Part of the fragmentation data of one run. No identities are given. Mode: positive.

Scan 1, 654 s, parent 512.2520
Ion at 287.142, int. 100 | Ion at 133.085, int. 82 | Ion at 471.325, int. 80 | Ion at 460.256, int. 77 | Ion at 340.279, int. 75 | Ion at 387.175, int. 72 | Ion at 245.116, int. 58 | Ion at 295.086, int. 55 | Ion at 455.307, int. 55 | Ion at 303.234, int. 53

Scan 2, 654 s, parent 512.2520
Ion at 387.185, int. 100 | Ion at 133.094, int. 98 | Ion at 459.760, int. 82 | Ion at 247.176, int. 73 | Ion at 460.256, int. 73 | Ion at 429.229, int. 67 | Ion at 191.180, int. 62 | Ion at 283.129, int. 62 | Ion at 474.379, int. 60 | Ion at 197.037, int. 56

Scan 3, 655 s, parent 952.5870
Ion at 952.583, int. 100 | Ion at 935.552, int. 13 | Ion at 936.573, int. 11 | Ion at 831.498, int. 9 | Ion at 477.282, int. 8 | Ion at 935.583, int. 6 | Ion at 832.490, int. 6 | Ion at 936.543, int. 5 | Ion at 580.971, int. 5 | Ion at 329.201, int. 4

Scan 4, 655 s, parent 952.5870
Ion at 952.583, int. 100 | Ion at 935.562, int. 19 | Ion at 329.192, int. 9 | Ion at 679.806, int. 8 | Ion at 89.062, int. 8 | Ion at 177.111, int. 7 | Ion at 936.549, int. 7 | Ion at 357.212, int. 5 | Ion at 477.300, int. 5 | Ion at 371.205, int. 4

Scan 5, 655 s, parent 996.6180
Ion at 979.572, int. 100 | Ion at 441.280, int. 58 | Ion at 980.590, int. 38 | Ion at 957.435, int. 35 | Ion at 329.189, int. 32 | Ion at 177.120, int. 27 | Ion at 397.251, int. 27 | Ion at 162.133, int. 24 | Ion at 875.502, int. 24 | Ion at 875.538, int. 23

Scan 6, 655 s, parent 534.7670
Ion at 482.265, int. 100 | Ion at 221.111, int. 94 | Ion at 285.178, int. 78 | Ion at 265.152, int. 68 | Ion at 281.180, int. 53 | Ion at 391.316, int. 52 | Ion at 244.136, int. 49 | Ion at 432.384, int. 48 | Ion at 107.095, int. 47 | Ion at 437.373, int. 46

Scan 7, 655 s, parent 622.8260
Ion at 139.078, int. 100 | Ion at 227.031, int. 83 | Ion at 297.132, int. 75 | Ion at 562.462, int. 75 | Ion at 582.317, int. 75 | Ion at 454.238, int. 65 | Ion at 517.860, int. 65 | Ion at 186.089, int. 62 | Ion at 277.173, int. 58 | Ion at 561.366, int. 55

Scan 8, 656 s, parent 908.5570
Ion at 908.567, int. 100 | Ion at 787.475, int. 34 | Ion at 891.532, int. 29 | Ion at 891.556, int. 18 | Ion at 683.416, int. 15 | Ion at 133.090, int. 13 | Ion at 177.116, int. 13 | Ion at 329.195, int. 11 | Ion at 892.519, int. 11 | Ion at 787.454, int. 10

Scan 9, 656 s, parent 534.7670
Ion at 375.212, int. 100 | Ion at 446.823, int. 89 | Ion at 489.265, int. 74 | Ion at 484.036, int. 64 | Ion at 331.177, int. 46 | Ion at 417.356, int. 43 | Ion at 364.258, int. 42 | Ion at 169.048, int. 38 | Ion at 123.081, int. 37 | Ion at 476.411, int. 35

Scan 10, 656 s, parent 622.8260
Ion at 321.250, int. 100 | Ion at 566.287, int. 79 | Ion at 276.175, int. 77 | Ion at 570.309, int. 77 | Ion at 563.251, int. 74 | Ion at 468.280, int. 69 | Ion at 587.335, int. 67 | Ion at 499.233, int. 64 | Ion at 578.163, int. 64 | Ion at 123.047, int. 62

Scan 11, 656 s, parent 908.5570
Ion at 908.552, int. 100 | Ion at 891.519, int. 28 | Ion at 892.551, int. 13 | Ion at 133.088, int. 11 | Ion at 787.451, int. 9 | Ion at 177.124, int. 8 | Ion at 89.063, int. 8 | Ion at 683.407, int. 8 | Ion at 353.226, int. 7 | Ion at 788.476, int. 7

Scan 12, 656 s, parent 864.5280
Ion at 864.519, int. 100 | Ion at 847.500, int. 63 | Ion at 744.458, int. 30 | Ion at 177.115, int. 29 | Ion at 743.435, int. 19 | Ion at 309.188, int. 17 | Ion at 133.082, int. 17 | Ion at 747.377, int. 17 | Ion at 848.500, int. 17 | Ion at 639.371, int. 16

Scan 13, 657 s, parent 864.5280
Ion at 864.526, int. 100 | Ion at 133.089, int. 40 | Ion at 743.449, int. 35 | Ion at 847.516, int. 34 | Ion at 744.448, int. 20 | Ion at 848.499, int. 12 | Ion at 477.291, int. 12 | Ion at 530.205, int. 11 | Ion at 329.206, int. 11 | Ion at 221.138, int. 11

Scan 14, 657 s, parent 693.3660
Ion at 184.075, int. 100 | Ion at 409.211, int. 50 | Ion at 665.447, int. 47 | Ion at 80.950, int. 43 | Ion at 495.392, int. 40 | Ion at 401.287, int. 31 | Ion at 137.067, int. 30 | Ion at 151.042, int. 30 | Ion at 521.395, int. 30 | Ion at 686.727, int. 30

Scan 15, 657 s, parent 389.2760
Ion at 331.268, int. 100 | Ion at 253.017, int. 79 | Ion at 111.056, int. 73 | Ion at 348.240, int. 66 | Ion at 346.264, int. 56 | Ion at 121.101, int. 48 | Ion at 330.229, int. 39 | Ion at 138.050, int. 32 | Ion at 93.073, int. 31 | Ion at 248.115, int. 30

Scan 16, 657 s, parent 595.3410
Ion at 396.334, int. 100 | Ion at 385.184, int. 88 | Ion at 449.296, int. 79 | Ion at 228.005, int. 50 | Ion at 464.332, int. 45 | Ion at 470.259, int. 44 | Ion at 403.327, int. 40 | Ion at 480.342, int. 38 | Ion at 266.022, int. 35 | Ion at 504.278, int. 35

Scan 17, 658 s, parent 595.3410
Ion at 385.182, int. 100 | Ion at 169.001, int. 63 | Ion at 535.342, int. 51 | Ion at 96.044, int. 44 | Ion at 283.136, int. 43 | Ion at 371.257, int. 43 | Ion at 458.173, int. 43 | Ion at 513.227, int. 43 | Ion at 254.110, int. 41 | Ion at 119.092, int. 40

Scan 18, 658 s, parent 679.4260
Ion at 679.431, int. 100 | Ion at 650.927, int. 47 | Ion at 292.201, int. 27 | Ion at 135.083, int. 26 | Ion at 445.384, int. 26 | Ion at 609.472, int. 26 | Ion at 319.266, int. 24 | Ion at 517.383, int. 24 | Ion at 333.193, int. 23 | Ion at 112.118, int. 22

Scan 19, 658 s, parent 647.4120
Ion at 647.416, int. 100 | Ion at 640.412, int. 18 | Ion at 163.053, int. 17 | Ion at 233.181, int. 13 | Ion at 568.476, int. 13 | Ion at 574.320, int. 13 | Ion at 107.087, int. 11 | Ion at 431.319, int. 11 | Ion at 228.070, int. 10 | Ion at 540.432, int. 10

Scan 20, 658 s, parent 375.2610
Ion at 340.308, int. 100 | Ion at 266.995, int. 90 | Ion at 93.077, int. 81 | Ion at 269.997, int. 67 | Ion at 109.067, int. 60 | Ion at 286.051, int. 47 | Ion at 294.190, int. 47 | Ion at 357.203, int. 47 | Ion at 181.020, int. 46 | Ion at 334.286, int. 46

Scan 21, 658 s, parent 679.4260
Ion at 679.428, int. 100 | Ion at 175.104, int. 10 | Ion at 224.241, int. 8 | Ion at 491.183, int. 7 | Ion at 626.414, int. 7 | Ion at 661.105, int. 7 | Ion at 596.301, int. 7 | Ion at 618.467, int. 6 | Ion at 658.892, int. 6 | Ion at 551.334, int. 5

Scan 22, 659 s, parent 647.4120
Ion at 647.421, int. 100 | Ion at 516.244, int. 16 | Ion at 515.369, int. 15 | Ion at 294.217, int. 12 | Ion at 485.410, int. 11 | Ion at 613.391, int. 9 | Ion at 389.264, int. 8 | Ion at 629.448, int. 8 | Ion at 517.348, int. 7 | Ion at 470.342, int. 6

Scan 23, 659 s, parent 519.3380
Ion at 397.134, int. 100 | Ion at 397.148, int. 38 | Ion at 438.164, int. 34 | Ion at 395.123, int. 14 | Ion at 398.137, int. 8 | Ion at 218.063, int. 7 | Ion at 299.024, int. 7 | Ion at 519.332, int. 6 | Ion at 395.104, int. 6 | Ion at 367.088, int. 4

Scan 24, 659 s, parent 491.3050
Ion at 491.305, int. 100 | Ion at 430.394, int. 94 | Ion at 451.270, int. 78 | Ion at 151.154, int. 64 | Ion at 292.888, int. 63 | Ion at 451.347, int. 63 | Ion at 95.083, int. 56 | Ion at 153.055, int. 56 | Ion at 177.088, int. 52 | Ion at 277.213, int. 52

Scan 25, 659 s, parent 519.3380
Ion at 397.134, int. 100 | Ion at 438.173, int. 21 | Ion at 395.121, int. 20 | Ion at 438.152, int. 11 | Ion at 519.331, int. 6 | Ion at 459.329, int. 5 | Ion at 367.077, int. 5 | Ion at 397.171, int. 4 | Ion at 232.081, int. 4 | Ion at 514.670, int. 3

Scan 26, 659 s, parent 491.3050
Ion at 431.319, int. 100 | Ion at 235.103, int. 93 | Ion at 363.184, int. 72 | Ion at 429.395, int. 63 | Ion at 410.307, int. 52 | Ion at 431.337, int. 51 | Ion at 95.090, int. 48 | Ion at 171.004, int. 47 | Ion at 387.324, int. 47 | Ion at 165.157, int. 45

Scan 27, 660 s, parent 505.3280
Ion at 487.369, int. 100 | Ion at 423.216, int. 79 | Ion at 505.324, int. 78 | Ion at 424.145, int. 75 | Ion at 442.357, int. 72 | Ion at 383.173, int. 62 | Ion at 418.386, int. 61 | Ion at 174.098, int. 55 | Ion at 446.337, int. 54 | Ion at 223.096, int. 51

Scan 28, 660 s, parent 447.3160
Ion at 447.317, int. 100 | Ion at 403.318, int. 67 | Ion at 406.271, int. 63 | Ion at 123.080, int. 57 | Ion at 149.063, int. 52 | Ion at 407.274, int. 48 | Ion at 85.067, int. 47 | Ion at 429.315, int. 47 | Ion at 87.094, int. 46 | Ion at 407.317, int. 40

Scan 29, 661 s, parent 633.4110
Ion at 472.184, int. 100 | Ion at 616.563, int. 69 | Ion at 319.190, int. 57 | Ion at 385.182, int. 56 | Ion at 363.200, int. 54 | Ion at 577.371, int. 54 | Ion at 496.373, int. 50 | Ion at 96.925, int. 47 | Ion at 479.307, int. 47 | Ion at 188.103, int. 44

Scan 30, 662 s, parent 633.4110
Ion at 633.420, int. 100 | Ion at 135.090, int. 28 | Ion at 528.386, int. 26 | Ion at 394.147, int. 22 | Ion at 587.383, int. 22 | Ion at 593.334, int. 22 | Ion at 241.131, int. 20 | Ion at 538.402, int. 20 | Ion at 347.279, int. 18 | Ion at 489.377, int. 18

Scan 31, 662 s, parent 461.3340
Ion at 265.265, int. 100 | Ion at 443.360, int. 75 | Ion at 401.304, int. 74 | Ion at 201.086, int. 63 | Ion at 443.315, int. 63 | Ion at 344.269, int. 61 | Ion at 250.189, int. 60 | Ion at 259.128, int. 58 | Ion at 403.284, int. 56 | Ion at 420.256, int. 53

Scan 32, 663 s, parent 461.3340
Ion at 443.358, int. 100 | Ion at 401.309, int. 78 | Ion at 333.288, int. 71 | Ion at 413.658, int. 64 | Ion at 421.358, int. 55 | Ion at 403.245, int. 49 | Ion at 197.149, int. 41 | Ion at 249.186, int. 41 | Ion at 333.270, int. 37 | Ion at 380.212, int. 36

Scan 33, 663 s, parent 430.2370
Ion at 302.147, int. 100 | Ion at 374.222, int. 80 | Ion at 185.031, int. 73 | Ion at 137.033, int. 69 | Ion at 258.113, int. 69 | Ion at 149.025, int. 67 | Ion at 248.205, int. 65 | Ion at 171.006, int. 57 | Ion at 341.022, int. 57 | Ion at 166.138, int. 55

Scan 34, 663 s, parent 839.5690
Ion at 839.570, int. 100 | Ion at 379.035, int. 10 | Ion at 624.703, int. 10 | Ion at 667.034, int. 9 | Ion at 371.249, int. 8 | Ion at 835.325, int. 8 | Ion at 232.071, int. 7 | Ion at 197.131, int. 7 | Ion at 216.095, int. 6 | Ion at 591.223, int. 6

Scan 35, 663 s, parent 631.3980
Ion at 547.178, int. 100 | Ion at 353.215, int. 69 | Ion at 216.131, int. 64 | Ion at 602.265, int. 63 | Ion at 614.414, int. 63 | Ion at 415.323, int. 61 | Ion at 443.358, int. 61 | Ion at 321.122, int. 58 | Ion at 434.816, int. 58 | Ion at 555.354, int. 58

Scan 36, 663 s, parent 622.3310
Ion at 532.319, int. 100 | Ion at 183.109, int. 74 | Ion at 471.346, int. 67 | Ion at 519.456, int. 61 | Ion at 172.107, int. 56 | Ion at 361.288, int. 53 | Ion at 368.202, int. 53 | Ion at 535.399, int. 51 | Ion at 314.031, int. 47 | Ion at 388.341, int. 47

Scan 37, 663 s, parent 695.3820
Ion at 567.652, int. 100 | Ion at 510.598, int. 65 | Ion at 531.365, int. 45 | Ion at 462.318, int. 35 | Ion at 581.431, int. 34 | Ion at 496.352, int. 32 | Ion at 357.177, int. 31 | Ion at 385.172, int. 31 | Ion at 565.460, int. 31 | Ion at 636.309, int. 31

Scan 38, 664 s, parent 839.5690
Ion at 839.576, int. 100 | Ion at 702.716, int. 11 | Ion at 411.421, int. 5 | Ion at 281.143, int. 4 | Ion at 799.322, int. 4 | Ion at 367.174, int. 4 | Ion at 267.128, int. 3 | Ion at 723.475, int. 3 | Ion at 759.265, int. 3 | Ion at 786.128, int. 3

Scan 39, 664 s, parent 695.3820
Ion at 667.382, int. 100 | Ion at 115.082, int. 83 | Ion at 241.180, int. 64 | Ion at 687.829, int. 62 | Ion at 478.287, int. 58 | Ion at 555.403, int. 58 | Ion at 181.082, int. 55 | Ion at 543.994, int. 55 | Ion at 415.255, int. 45 | Ion at 564.233, int. 42

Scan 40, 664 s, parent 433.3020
Ion at 393.265, int. 100 | Ion at 110.064, int. 79 | Ion at 362.311, int. 78 | Ion at 199.111, int. 74 | Ion at 244.075, int. 64 | Ion at 376.298, int. 57 | Ion at 406.256, int. 57 | Ion at 101.063, int. 52 | Ion at 177.002, int. 50 | Ion at 347.227, int. 50

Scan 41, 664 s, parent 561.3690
Ion at 561.368, int. 100 | Ion at 135.129, int. 69 | Ion at 502.395, int. 38 | Ion at 268.004, int. 30 | Ion at 397.134, int. 30 | Ion at 520.325, int. 29 | Ion at 533.280, int. 26 | Ion at 237.121, int. 26 | Ion at 401.404, int. 23 | Ion at 501.404, int. 21

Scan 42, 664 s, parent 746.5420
Ion at 89.065, int. 100 | Ion at 351.220, int. 63 | Ion at 133.086, int. 58 | Ion at 265.169, int. 51 | Ion at 83.092, int. 45 | Ion at 696.458, int. 45 | Ion at 107.959, int. 39 | Ion at 163.148, int. 37 | Ion at 177.111, int. 37 | Ion at 511.229, int. 37

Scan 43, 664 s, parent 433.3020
Ion at 345.310, int. 100 | Ion at 415.317, int. 100 | Ion at 219.111, int. 87 | Ion at 393.278, int. 68 | Ion at 248.256, int. 57 | Ion at 125.099, int. 50 | Ion at 375.280, int. 47 | Ion at 135.122, int. 45 | Ion at 345.284, int. 45 | Ion at 183.040, int. 39

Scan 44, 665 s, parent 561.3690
Ion at 561.365, int. 100 | Ion at 161.140, int. 52 | Ion at 515.265, int. 49 | Ion at 311.284, int. 43 | Ion at 521.044, int. 40 | Ion at 303.234, int. 39 | Ion at 301.022, int. 35 | Ion at 194.093, int. 33 | Ion at 499.392, int. 33 | Ion at 267.068, int. 31

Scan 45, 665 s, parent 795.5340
Ion at 795.543, int. 100 | Ion at 452.240, int. 6 | Ion at 776.549, int. 6 | Ion at 777.404, int. 5 | Ion at 617.872, int. 5 | Ion at 633.466, int. 4 | Ion at 252.116, int. 4 | Ion at 582.939, int. 4 | Ion at 755.377, int. 4 | Ion at 499.271, int. 4

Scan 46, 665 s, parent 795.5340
Ion at 795.542, int. 100 | Ion at 144.066, int. 9 | Ion at 291.211, int. 9 | Ion at 253.150, int. 6 | Ion at 505.312, int. 6 | Ion at 736.479, int. 6 | Ion at 196.109, int. 5 | Ion at 669.295, int. 5 | Ion at 536.526, int. 5 | Ion at 787.511, int. 5

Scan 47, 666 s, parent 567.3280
Ion at 417.126, int. 100 | Ion at 439.804, int. 77 | Ion at 264.091, int. 74 | Ion at 443.816, int. 70 | Ion at 240.193, int. 63 | Ion at 391.292, int. 63 | Ion at 383.242, int. 58 | Ion at 469.352, int. 58 | Ion at 531.358, int. 58 | Ion at 463.094, int. 53

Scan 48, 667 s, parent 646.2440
Ion at 646.236, int. 100 | Ion at 464.194, int. 92 | Ion at 317.182, int. 82 | Ion at 605.169, int. 67 | Ion at 218.093, int. 45 | Ion at 511.420, int. 45 | Ion at 628.456, int. 45 | Ion at 351.134, int. 43 | Ion at 436.965, int. 42 | Ion at 622.390, int. 36

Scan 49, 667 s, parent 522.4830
Ion at 481.292, int. 100 | Ion at 398.134, int. 82 | Ion at 399.159, int. 81 | Ion at 399.124, int. 77 | Ion at 400.125, int. 69 | Ion at 420.382, int. 67 | Ion at 440.421, int. 60 | Ion at 441.167, int. 58 | Ion at 244.200, int. 55 | Ion at 138.092, int. 54

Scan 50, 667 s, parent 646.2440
Ion at 123.078, int. 100 | Ion at 361.302, int. 87 | Ion at 612.391, int. 82 | Ion at 623.875, int. 74 | Ion at 177.027, int. 72 | Ion at 302.291, int. 72 | Ion at 629.354, int. 69 | Ion at 330.160, int. 67 | Ion at 429.297, int. 63 | Ion at 353.274, int. 57

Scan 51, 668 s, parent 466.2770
Ion at 385.179, int. 100 | Ion at 385.198, int. 22 | Ion at 422.227, int. 8 | Ion at 283.268, int. 7 | Ion at 167.124, int. 6 | Ion at 254.108, int. 6 | Ion at 425.218, int. 6 | Ion at 429.320, int. 5 | Ion at 204.123, int. 5 | Ion at 141.094, int. 4

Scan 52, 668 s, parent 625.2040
Ion at 389.173, int. 100 | Ion at 403.250, int. 50 | Ion at 211.101, int. 39 | Ion at 461.412, int. 39 | Ion at 615.382, int. 34 | Ion at 607.256, int. 32 | Ion at 493.438, int. 31 | Ion at 424.952, int. 30 | Ion at 171.125, int. 29 | Ion at 370.308, int. 28

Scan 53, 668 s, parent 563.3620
Ion at 441.804, int. 100 | Ion at 432.188, int. 72 | Ion at 503.392, int. 59 | Ion at 375.294, int. 57 | Ion at 305.231, int. 50 | Ion at 257.112, int. 49 | Ion at 503.365, int. 49 | Ion at 153.056, int. 46 | Ion at 433.256, int. 44 | Ion at 464.316, int. 43

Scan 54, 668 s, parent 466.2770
Ion at 385.179, int. 100 | Ion at 422.233, int. 4 | Ion at 426.220, int. 4 | Ion at 279.198, int. 4 | Ion at 273.107, int. 4 | Ion at 307.304, int. 4 | Ion at 425.326, int. 3 | Ion at 241.086, int. 3 | Ion at 422.216, int. 3 | Ion at 386.189, int. 3

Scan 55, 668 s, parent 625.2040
Ion at 389.175, int. 100 | Ion at 591.388, int. 98 | Ion at 607.394, int. 88 | Ion at 121.101, int. 78 | Ion at 159.143, int. 73 | Ion at 274.230, int. 67 | Ion at 510.321, int. 63 | Ion at 253.214, int. 61 | Ion at 510.728, int. 53 | Ion at 579.219, int. 51

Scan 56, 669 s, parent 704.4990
Ion at 563.502, int. 100 | Ion at 564.510, int. 37 | Ion at 564.489, int. 22 | Ion at 564.540, int. 18 | Ion at 177.085, int. 10 | Ion at 559.410, int. 10 | Ion at 97.108, int. 10 | Ion at 505.276, int. 9 | Ion at 519.324, int. 9 | Ion at 668.530, int. 9

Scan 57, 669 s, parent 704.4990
Ion at 563.504, int. 100 | Ion at 564.507, int. 57 | Ion at 111.095, int. 13 | Ion at 393.223, int. 12 | Ion at 263.138, int. 12 | Ion at 400.833, int. 9 | Ion at 541.479, int. 9 | Ion at 564.533, int. 9 | Ion at 402.117, int. 8 | Ion at 443.164, int. 8

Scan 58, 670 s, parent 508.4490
Ion at 128.076, int. 100 | Ion at 426.398, int. 73 | Ion at 427.393, int. 72 | Ion at 196.157, int. 68 | Ion at 426.379, int. 58 | Ion at 110.058, int. 56 | Ion at 452.304, int. 52 | Ion at 128.067, int. 46 | Ion at 82.066, int. 35 | Ion at 426.416, int. 34

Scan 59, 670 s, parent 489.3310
Ion at 471.341, int. 100 | Ion at 401.337, int. 85 | Ion at 401.356, int. 40 | Ion at 431.354, int. 36 | Ion at 448.248, int. 33 | Ion at 123.080, int. 32 | Ion at 449.255, int. 30 | Ion at 409.197, int. 29 | Ion at 301.085, int. 28 | Ion at 147.121, int. 25

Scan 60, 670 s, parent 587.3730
Ion at 587.374, int. 100 | Ion at 547.279, int. 38 | Ion at 387.278, int. 35 | Ion at 539.150, int. 32 | Ion at 499.373, int. 30 | Ion at 305.282, int. 29 | Ion at 91.062, int. 28 | Ion at 386.186, int. 24 | Ion at 444.141, int. 24 | Ion at 187.148, int. 24

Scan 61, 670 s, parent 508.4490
Ion at 426.397, int. 100 | Ion at 128.069, int. 65 | Ion at 426.386, int. 44 | Ion at 111.045, int. 36 | Ion at 110.059, int. 27 | Ion at 114.060, int. 27 | Ion at 427.400, int. 23 | Ion at 427.227, int. 17 | Ion at 210.156, int. 15 | Ion at 121.089, int. 14

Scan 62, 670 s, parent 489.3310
Ion at 471.347, int. 100 | Ion at 401.353, int. 67 | Ion at 401.334, int. 64 | Ion at 427.352, int. 63 | Ion at 472.362, int. 62 | Ion at 449.733, int. 58 | Ion at 429.328, int. 43 | Ion at 428.356, int. 38 | Ion at 472.349, int. 37 | Ion at 446.365, int. 37

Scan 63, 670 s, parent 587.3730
Ion at 587.365, int. 100 | Ion at 578.808, int. 34 | Ion at 55.060, int. 33 | Ion at 526.430, int. 33 | Ion at 385.181, int. 29 | Ion at 448.404, int. 27 | Ion at 137.135, int. 26 | Ion at 203.187, int. 26 | Ion at 374.315, int. 26 | Ion at 423.336, int. 24

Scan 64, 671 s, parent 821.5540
Ion at 463.247, int. 100 | Ion at 740.989, int. 98 | Ion at 811.832, int. 98 | Ion at 667.389, int. 84 | Ion at 709.349, int. 59 | Ion at 800.945, int. 59 | Ion at 118.078, int. 54 | Ion at 705.397, int. 50 | Ion at 778.334, int. 48 | Ion at 217.124, int. 43

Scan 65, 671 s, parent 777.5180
Ion at 405.257, int. 100 | Ion at 277.009, int. 88 | Ion at 479.282, int. 83 | Ion at 719.848, int. 83 | Ion at 770.020, int. 76 | Ion at 414.344, int. 73 | Ion at 359.228, int. 71 | Ion at 650.540, int. 61 | Ion at 675.427, int. 61 | Ion at 679.388, int. 61

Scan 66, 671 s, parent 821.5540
Ion at 821.546, int. 100 | Ion at 532.283, int. 14 | Ion at 546.766, int. 14 | Ion at 174.136, int. 10 | Ion at 549.265, int. 10 | Ion at 310.134, int. 9 | Ion at 638.402, int. 9 | Ion at 775.447, int. 7 | Ion at 469.275, int. 7 | Ion at 763.346, int. 7

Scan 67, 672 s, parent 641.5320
Ion at 365.317, int. 100 | Ion at 383.327, int. 67 | Ion at 115.085, int. 67 | Ion at 347.305, int. 42 | Ion at 366.301, int. 29 | Ion at 115.095, int. 26 | Ion at 366.325, int. 22 | Ion at 580.369, int. 18 | Ion at 387.165, int. 18 | Ion at 514.303, int. 17

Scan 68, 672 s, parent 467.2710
Ion at 385.182, int. 100 | Ion at 385.169, int. 35 | Ion at 386.183, int. 29 | Ion at 386.199, int. 9 | Ion at 139.079, int. 3 | Ion at 272.322, int. 2 | Ion at 339.172, int. 2 | Ion at 449.113, int. 2 | Ion at 165.048, int. 2 | Ion at 189.170, int. 2

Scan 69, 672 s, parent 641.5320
Ion at 365.317, int. 100 | Ion at 115.087, int. 41 | Ion at 553.823, int. 35 | Ion at 365.335, int. 29 | Ion at 383.352, int. 25 | Ion at 601.292, int. 18 | Ion at 383.323, int. 17 | Ion at 584.701, int. 16 | Ion at 612.879, int. 16 | Ion at 384.323, int. 15

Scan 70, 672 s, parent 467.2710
Ion at 385.182, int. 100 | Ion at 386.186, int. 18 | Ion at 233.194, int. 2 | Ion at 449.355, int. 2 | Ion at 391.252, int. 2 | Ion at 421.311, int. 2 | Ion at 133.091, int. 1 | Ion at 205.200, int. 1 | Ion at 450.294, int. 1 | Ion at 105.078, int. 1

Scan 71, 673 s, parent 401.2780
Ion at 83.094, int. 100 | Ion at 135.115, int. 47 | Ion at 202.022, int. 47 | Ion at 215.105, int. 47 | Ion at 319.179, int. 45 | Ion at 263.160, int. 44 | Ion at 272.838, int. 44 | Ion at 357.314, int. 44 | Ion at 189.010, int. 42 | Ion at 203.140, int. 42

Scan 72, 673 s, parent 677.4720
Ion at 677.474, int. 100 | Ion at 401.167, int. 65 | Ion at 496.846, int. 51 | Ion at 137.063, int. 24 | Ion at 631.459, int. 21 | Ion at 269.962, int. 19 | Ion at 404.783, int. 19 | Ion at 557.390, int. 19 | Ion at 251.100, int. 17 | Ion at 437.260, int. 15

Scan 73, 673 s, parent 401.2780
Ion at 240.133, int. 100 | Ion at 383.292, int. 100 | Ion at 401.273, int. 85 | Ion at 353.052, int. 84 | Ion at 320.122, int. 64 | Ion at 215.131, int. 60 | Ion at 340.258, int. 56 | Ion at 193.084, int. 52 | Ion at 207.166, int. 52 | Ion at 120.080, int. 50

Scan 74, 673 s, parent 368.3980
Ion at 226.885, int. 100 | Ion at 324.335, int. 62 | Ion at 289.049, int. 51 | Ion at 124.993, int. 49 | Ion at 85.100, int. 46 | Ion at 326.981, int. 42 | Ion at 179.114, int. 37 | Ion at 267.137, int. 36 | Ion at 249.144, int. 35 | Ion at 177.048, int. 32

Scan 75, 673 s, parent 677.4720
Ion at 677.480, int. 100 | Ion at 633.965, int. 11 | Ion at 401.170, int. 10 | Ion at 506.393, int. 8 | Ion at 560.388, int. 7 | Ion at 517.271, int. 7 | Ion at 454.251, int. 6 | Ion at 559.330, int. 6 | Ion at 537.513, int. 5 | Ion at 194.133, int. 5

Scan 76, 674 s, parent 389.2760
Ion at 149.024, int. 100 | Ion at 290.139, int. 39 | Ion at 349.216, int. 29 | Ion at 311.276, int. 28 | Ion at 184.078, int. 18 | Ion at 207.206, int. 17 | Ion at 289.024, int. 16 | Ion at 119.087, int. 14 | Ion at 213.171, int. 14 | Ion at 247.200, int. 14

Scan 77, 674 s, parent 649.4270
Ion at 589.459, int. 100 | Ion at 532.420, int. 86 | Ion at 233.199, int. 79 | Ion at 117.075, int. 68 | Ion at 471.182, int. 68 | Ion at 105.072, int. 63 | Ion at 576.362, int. 63 | Ion at 461.322, int. 61 | Ion at 571.433, int. 61 | Ion at 192.146, int. 58

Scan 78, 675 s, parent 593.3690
Ion at 593.361, int. 100 | Ion at 305.168, int. 86 | Ion at 281.057, int. 52 | Ion at 438.035, int. 47 | Ion at 337.237, int. 38 | Ion at 355.089, int. 34 | Ion at 517.393, int. 34 | Ion at 134.098, int. 31 | Ion at 196.875, int. 29 | Ion at 385.184, int. 29

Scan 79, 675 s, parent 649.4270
Ion at 589.430, int. 100 | Ion at 405.300, int. 65 | Ion at 495.290, int. 41 | Ion at 589.442, int. 39 | Ion at 339.197, int. 30 | Ion at 627.890, int. 30 | Ion at 386.162, int. 27 | Ion at 609.379, int. 23 | Ion at 451.116, int. 22 | Ion at 509.449, int. 22

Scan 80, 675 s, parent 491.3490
Ion at 473.371, int. 100 | Ion at 319.273, int. 39 | Ion at 473.347, int. 38 | Ion at 474.378, int. 30 | Ion at 431.312, int. 28 | Ion at 319.261, int. 28 | Ion at 368.278, int. 26 | Ion at 456.383, int. 26 | Ion at 410.427, int. 25 | Ion at 409.376, int. 24

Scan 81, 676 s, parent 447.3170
Ion at 389.308, int. 100 | Ion at 221.181, int. 96 | Ion at 385.338, int. 94 | Ion at 429.361, int. 85 | Ion at 359.329, int. 78 | Ion at 265.193, int. 72 | Ion at 95.092, int. 62 | Ion at 407.258, int. 62 | Ion at 401.380, int. 61 | Ion at 375.203, int. 57

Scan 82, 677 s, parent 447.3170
Ion at 429.331, int. 100 | Ion at 385.346, int. 79 | Ion at 129.101, int. 61 | Ion at 279.202, int. 49 | Ion at 389.315, int. 47 | Ion at 365.214, int. 37 | Ion at 101.063, int. 35 | Ion at 335.161, int. 34 | Ion at 406.301, int. 34 | Ion at 335.173, int. 33

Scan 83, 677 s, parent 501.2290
Ion at 379.162, int. 100 | Ion at 379.175, int. 43 | Ion at 329.172, int. 35 | Ion at 411.297, int. 32 | Ion at 121.099, int. 31 | Ion at 461.361, int. 31 | Ion at 384.280, int. 24 | Ion at 205.192, int. 24 | Ion at 135.082, int. 22 | Ion at 483.268, int. 20

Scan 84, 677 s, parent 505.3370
Ion at 445.388, int. 100 | Ion at 133.067, int. 97 | Ion at 148.118, int. 92 | Ion at 385.323, int. 78 | Ion at 382.160, int. 70 | Ion at 147.085, int. 64 | Ion at 281.132, int. 58 | Ion at 385.168, int. 56 | Ion at 464.300, int. 56 | Ion at 383.283, int. 53

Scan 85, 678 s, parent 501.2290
Ion at 379.161, int. 100 | Ion at 379.182, int. 20 | Ion at 216.182, int. 16 | Ion at 329.953, int. 16 | Ion at 413.314, int. 10 | Ion at 404.129, int. 9 | Ion at 137.128, int. 9 | Ion at 319.142, int. 9 | Ion at 204.069, int. 8 | Ion at 371.072, int. 8

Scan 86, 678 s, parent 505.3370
Ion at 100.118, int. 100 | Ion at 161.143, int. 87 | Ion at 193.077, int. 63 | Ion at 445.366, int. 62 | Ion at 139.114, int. 58 | Ion at 319.226, int. 58 | Ion at 321.282, int. 58 | Ion at 444.343, int. 55 | Ion at 359.066, int. 52 | Ion at 441.203, int. 52

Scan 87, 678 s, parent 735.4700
Ion at 735.473, int. 100 | Ion at 611.309, int. 32 | Ion at 635.508, int. 15 | Ion at 512.441, int. 12 | Ion at 726.848, int. 12 | Ion at 289.185, int. 11 | Ion at 555.109, int. 10 | Ion at 395.279, int. 9 | Ion at 475.351, int. 9 | Ion at 379.166, int. 9

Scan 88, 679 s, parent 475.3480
Ion at 457.358, int. 100 | Ion at 415.321, int. 83 | Ion at 388.332, int. 82 | Ion at 416.322, int. 80 | Ion at 435.278, int. 76 | Ion at 361.274, int. 68 | Ion at 413.347, int. 67 | Ion at 415.342, int. 67 | Ion at 124.128, int. 57 | Ion at 135.087, int. 52

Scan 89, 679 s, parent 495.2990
Ion at 495.296, int. 100 | Ion at 170.087, int. 99 | Ion at 153.099, int. 75 | Ion at 437.331, int. 70 | Ion at 455.178, int. 64 | Ion at 127.099, int. 59 | Ion at 194.934, int. 57 | Ion at 340.273, int. 55 | Ion at 383.126, int. 55 | Ion at 478.320, int. 52

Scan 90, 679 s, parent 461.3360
Ion at 461.336, int. 100 | Ion at 403.320, int. 62 | Ion at 404.313, int. 19 | Ion at 136.086, int. 18 | Ion at 420.311, int. 11 | Ion at 357.308, int. 9 | Ion at 361.290, int. 9 | Ion at 237.103, int. 9 | Ion at 357.330, int. 8 | Ion at 135.124, int. 8

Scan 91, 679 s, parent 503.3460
Ion at 388.146, int. 100 | Ion at 380.161, int. 99 | Ion at 415.348, int. 88 | Ion at 301.218, int. 73 | Ion at 191.034, int. 67 | Ion at 362.251, int. 61 | Ion at 315.257, int. 57 | Ion at 460.424, int. 46 | Ion at 415.413, int. 42 | Ion at 438.734, int. 39

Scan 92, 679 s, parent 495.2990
Ion at 355.219, int. 100 | Ion at 190.116, int. 94 | Ion at 420.238, int. 80 | Ion at 119.089, int. 73 | Ion at 233.201, int. 71 | Ion at 193.200, int. 67 | Ion at 414.175, int. 67 | Ion at 391.377, int. 63 | Ion at 95.081, int. 61 | Ion at 478.428, int. 55

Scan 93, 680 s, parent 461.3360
Ion at 403.320, int. 100 | Ion at 401.298, int. 34 | Ion at 404.324, int. 32 | Ion at 345.284, int. 21 | Ion at 405.310, int. 20 | Ion at 404.358, int. 18 | Ion at 309.687, int. 18 | Ion at 209.157, int. 17 | Ion at 402.306, int. 16 | Ion at 247.202, int. 16

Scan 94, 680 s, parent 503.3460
Ion at 485.363, int. 100 | Ion at 441.384, int. 73 | Ion at 447.344, int. 55 | Ion at 109.108, int. 53 | Ion at 406.252, int. 43 | Ion at 463.385, int. 42 | Ion at 415.320, int. 35 | Ion at 291.120, int. 33 | Ion at 380.167, int. 32 | Ion at 401.360, int. 32

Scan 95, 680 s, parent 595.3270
Ion at 595.331, int. 100 | Ion at 463.302, int. 54 | Ion at 555.298, int. 40 | Ion at 423.282, int. 37 | Ion at 252.093, int. 29 | Ion at 251.153, int. 28 | Ion at 385.186, int. 28 | Ion at 377.204, int. 27 | Ion at 240.241, int. 24 | Ion at 509.405, int. 24

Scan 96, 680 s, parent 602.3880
Ion at 505.345, int. 100 | Ion at 602.392, int. 71 | Ion at 280.111, int. 66 | Ion at 171.103, int. 36 | Ion at 545.176, int. 35 | Ion at 227.140, int. 35 | Ion at 416.229, int. 35 | Ion at 479.189, int. 32 | Ion at 307.133, int. 28 | Ion at 245.130, int. 28

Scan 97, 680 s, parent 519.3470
Ion at 397.140, int. 100 | Ion at 519.348, int. 72 | Ion at 459.358, int. 58 | Ion at 405.323, int. 57 | Ion at 438.162, int. 48 | Ion at 459.337, int. 48 | Ion at 235.097, int. 45 | Ion at 413.386, int. 41 | Ion at 398.705, int. 39 | Ion at 364.303, int. 35

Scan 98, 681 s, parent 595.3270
Ion at 463.301, int. 100 | Ion at 133.105, int. 78 | Ion at 318.370, int. 76 | Ion at 492.315, int. 66 | Ion at 335.211, int. 63 | Ion at 339.112, int. 63 | Ion at 401.149, int. 63 | Ion at 567.814, int. 57 | Ion at 464.302, int. 56 | Ion at 282.158, int. 54

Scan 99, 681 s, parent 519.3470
Ion at 398.142, int. 100 | Ion at 438.867, int. 84 | Ion at 397.149, int. 60 | Ion at 376.336, int. 57 | Ion at 163.082, int. 56 | Ion at 457.379, int. 55 | Ion at 438.171, int. 53 | Ion at 268.997, int. 46 | Ion at 378.297, int. 45 | Ion at 445.258, int. 45

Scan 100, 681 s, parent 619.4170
Ion at 367.223, int. 100 | Ion at 503.294, int. 84 | Ion at 527.124, int. 44 | Ion at 385.189, int. 42 | Ion at 224.147, int. 41 | Ion at 307.169, int. 41 | Ion at 576.209, int. 41 | Ion at 291.055, int. 40 | Ion at 578.415, int. 40 | Ion at 151.076, int. 38

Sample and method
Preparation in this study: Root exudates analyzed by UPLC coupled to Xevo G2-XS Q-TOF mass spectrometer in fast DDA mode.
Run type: pooled QC
Data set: CoverCrop RootExudates LCMS/MS DDA
Tags: cover crops
